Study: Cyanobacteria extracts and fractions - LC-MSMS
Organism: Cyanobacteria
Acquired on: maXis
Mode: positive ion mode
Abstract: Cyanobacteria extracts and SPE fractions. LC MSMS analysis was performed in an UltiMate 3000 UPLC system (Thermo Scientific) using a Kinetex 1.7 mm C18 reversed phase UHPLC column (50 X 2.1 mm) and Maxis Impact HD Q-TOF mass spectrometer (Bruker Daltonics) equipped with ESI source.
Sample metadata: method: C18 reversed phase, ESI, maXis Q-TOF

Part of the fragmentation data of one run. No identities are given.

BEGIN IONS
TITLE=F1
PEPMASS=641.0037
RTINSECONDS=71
296.9548 14
327.2180 13
485.7859 13
602.0176 100
603.0268 21
END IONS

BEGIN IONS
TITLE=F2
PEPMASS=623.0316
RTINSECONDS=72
289.9323 5
290.9154 4
331.9427 8
351.9512 7
353.9476 4
373.9537 4
393.9645 22
413.9712 13
415.9674 12
455.9831 16
457.9789 5
475.9893 18
477.9841 30
478.9846 4
540.0040 85
541.0075 9
558.0150 28
623.0314 100
END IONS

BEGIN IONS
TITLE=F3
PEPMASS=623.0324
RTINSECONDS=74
289.9301 5
331.9439 9
351.9509 6
353.9481 4
393.9643 18
413.9704 10
415.9666 12
455.9824 15
457.9799 5
475.9883 16
477.9859 31
540.0038 79
541.0076 9
558.0155 24
559.0201 4
623.0315 100
END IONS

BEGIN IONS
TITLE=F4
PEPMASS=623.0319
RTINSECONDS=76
289.9306 8
331.9437 10
351.9524 8
353.9477 5
393.9642 21
413.9711 13
415.9671 12
455.9839 15
457.9792 7
475.9894 21
477.9854 30
478.9842 4
540.0041 88
541.0061 10
558.0150 30
559.0191 5
623.0322 100
END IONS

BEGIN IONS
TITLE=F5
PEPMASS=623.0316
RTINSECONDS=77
269.9245 4
289.9304 4
331.9434 8
351.9510 7
353.9452 4
393.9637 17
413.9705 10
415.9670 9
455.9834 13
457.9794 5
475.9893 17
477.9854 30
540.0039 77
541.0068 9
558.0148 27
623.0311 100
END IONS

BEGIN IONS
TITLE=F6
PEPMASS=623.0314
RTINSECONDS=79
289.9306 4
331.9449 8
351.9505 6
393.9646 13
413.9716 9
415.9660 8
455.9819 11
457.9785 4
475.9903 16
477.9856 27
478.9837 3
540.0035 70
541.0060 9
558.0160 23
623.0315 100
END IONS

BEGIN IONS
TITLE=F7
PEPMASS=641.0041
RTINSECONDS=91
480.7655 20
602.0167 100
622.0277 32
END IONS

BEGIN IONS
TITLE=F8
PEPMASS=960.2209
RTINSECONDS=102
158.9407 5
337.1670 5
339.1839 66
340.1884 14
341.2021 29
342.2061 7
343.2163 4
357.1961 12
535.7803 4
622.0273 9
644.0092 100
645.0164 18
762.2021 4
END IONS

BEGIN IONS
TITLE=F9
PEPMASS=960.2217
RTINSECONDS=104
339.1831 58
340.1844 10
341.1965 29
342.2020 10
357.1972 9
358.1967 7
622.0280 6
644.0126 100
645.0278 7
756.7744 4
END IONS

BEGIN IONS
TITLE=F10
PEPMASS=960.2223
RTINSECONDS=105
339.1844 46
340.1869 15
341.1978 29
342.2043 11
357.1992 10
616.7691 4
644.0082 100
645.0115 18
744.7220 5
END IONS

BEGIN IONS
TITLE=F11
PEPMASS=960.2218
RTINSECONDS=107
288.9087 5
339.1851 67
340.1875 14
341.2026 39
342.1812 4
343.2093 4
357.1957 13
358.1990 4
622.0271 7
644.0130 100
645.0149 7
742.3741 4
END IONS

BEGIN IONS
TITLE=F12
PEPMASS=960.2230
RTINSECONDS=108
226.9324 4
339.1837 55
340.1848 13
341.1997 19
342.1997 6
343.2126 4
357.1969 12
358.2080 4
622.0257 5
643.9529 4
644.0124 100
645.0126 16
END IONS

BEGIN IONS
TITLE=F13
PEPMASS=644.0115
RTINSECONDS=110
236.9094 5
325.1992 6
476.8182 5
542.0060 5
583.0070 8
602.0202 28
603.0234 8
622.0229 10
623.0278 5
644.0099 100
END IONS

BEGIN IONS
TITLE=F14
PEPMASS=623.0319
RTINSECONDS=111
269.9239 4
289.9316 6
331.9437 8
351.9513 7
373.9551 4
393.9637 19
413.9696 11
415.9659 11
455.9829 17
457.9783 5
475.9898 16
477.9853 32
478.9854 4
540.0040 80
541.0062 10
558.0148 27
559.0187 4
623.0312 100
END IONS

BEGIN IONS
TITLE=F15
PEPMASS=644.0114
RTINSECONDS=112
145.0769 5
582.0250 7
602.0151 32
622.0322 9
644.0142 100
END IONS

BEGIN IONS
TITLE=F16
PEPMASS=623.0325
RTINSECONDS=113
289.9309 6
290.9161 4
331.9455 9
351.9505 7
353.9495 4
393.9634 19
413.9700 11
415.9663 11
455.9829 19
457.9794 7
475.9901 17
477.9865 32
540.0044 86
541.0062 10
558.0156 27
559.0172 4
623.0324 100
END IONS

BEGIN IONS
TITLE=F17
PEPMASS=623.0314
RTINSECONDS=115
331.9436 8
351.9513 8
353.9479 4
393.9638 16
413.9712 9
415.9675 9
455.9830 12
457.9804 4
475.9887 15
477.9855 29
540.0034 76
541.0078 7
558.0146 24
623.0318 100
END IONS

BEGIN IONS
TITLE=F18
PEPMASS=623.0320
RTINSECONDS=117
289.9312 4
331.9439 8
351.9519 6
353.9465 4
393.9634 15
413.9707 9
415.9668 10
455.9826 15
457.9777 4
475.9893 15
477.9856 26
540.0032 80
541.0054 10
558.0153 24
623.0313 100
END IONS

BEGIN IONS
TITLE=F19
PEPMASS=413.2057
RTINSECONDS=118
232.9198 3
328.8737 3
381.1750 11
383.1958 5
413.2044 100
END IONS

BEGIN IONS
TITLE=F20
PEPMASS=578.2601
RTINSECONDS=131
188.9052 1
243.7432 1
248.0917 7
249.0954 1
261.0941 1
266.1107 1
335.1266 23
336.1302 3
337.1372 2
413.1786 17
414.1818 11
422.8493 1
561.2537 1
578.2617 100
END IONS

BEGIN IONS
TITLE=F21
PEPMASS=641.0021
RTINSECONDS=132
343.2160 21
582.0029 17
602.0229 100
603.0244 17
622.0414 30
END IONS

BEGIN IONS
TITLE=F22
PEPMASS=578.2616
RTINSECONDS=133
202.0663 1
248.0903 10
249.0945 2
292.0839 1
292.1226 1
309.1455 1
319.1321 1
335.1273 24
336.1317 5
337.1388 1
395.1643 1
413.1778 24
414.1818 7
415.1829 1
578.2615 100
END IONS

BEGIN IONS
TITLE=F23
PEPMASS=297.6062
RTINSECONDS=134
105.0070 21
105.0431 64
148.0597 7
160.0358 7
161.0744 7
173.0436 6
183.0977 7
186.9034 9
188.9017 7
196.9290 6
214.9019 15
215.0612 10
234.9219 7
236.8592 6
257.2281 7
264.0541 54
282.0690 100
283.0701 13
END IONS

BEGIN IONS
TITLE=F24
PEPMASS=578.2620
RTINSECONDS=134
202.0665 1
248.0904 10
249.0930 2
292.0815 1
292.1188 1
309.1481 1
319.1292 1
335.1268 21
336.1307 5
337.1375 1
413.1773 25
414.1813 7
415.1833 1
578.2612 100
END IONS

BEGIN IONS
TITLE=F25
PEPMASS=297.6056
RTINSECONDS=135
77.0087 10
84.9295 9
105.0070 28
105.0431 78
106.0109 7
148.0537 6
159.0974 7
173.0431 6
204.9159 8
214.9005 8
224.0655 10
225.1147 6
232.9129 7
250.9227 7
264.0557 28
265.0553 15
282.0671 100
283.0682 17
END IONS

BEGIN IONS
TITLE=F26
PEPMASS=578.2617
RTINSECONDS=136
202.0665 1
248.0903 10
249.0951 2
292.1203 1
319.1306 1
335.1274 23
336.1315 5
337.1396 1
395.1692 1
413.1778 27
414.1806 8
415.1835 1
578.2612 100
END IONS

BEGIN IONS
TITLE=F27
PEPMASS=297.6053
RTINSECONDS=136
105.0055 11
105.0428 88
106.0464 17
148.0551 17
151.0258 9
158.9059 9
160.0349 7
162.9828 9
180.9953 8
214.8996 8
226.1039 7
232.9105 12
250.9269 18
258.0895 8
264.0558 40
282.0677 100
283.0753 9
284.0723 7
END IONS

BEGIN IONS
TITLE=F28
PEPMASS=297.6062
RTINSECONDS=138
84.9304 9
105.0064 24
105.0434 100
106.0473 11
133.0772 12
144.9698 9
148.0549 19
158.9036 12
173.1145 10
177.9944 11
215.0639 14
250.9244 15
264.0567 70
265.0612 24
272.9374 10
281.1839 10
282.0692 89
283.0719 17
END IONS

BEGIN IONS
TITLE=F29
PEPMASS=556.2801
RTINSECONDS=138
105.0056 27
105.0426 18
106.0095 3
106.0475 3
119.0228 2
130.0405 9
148.0533 100
149.0550 15
226.1063 49
227.1100 6
END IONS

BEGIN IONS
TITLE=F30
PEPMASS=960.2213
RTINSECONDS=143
150.0689 6
243.0953 9
243.1176 7
268.1160 13
308.1126 6
326.1363 6
339.1841 71
340.1869 15
341.1985 29
357.1920 11
391.1934 8
409.2017 17
420.1849 14
421.1925 7
427.2144 9
644.0118 100
645.0129 11
846.4121 7
END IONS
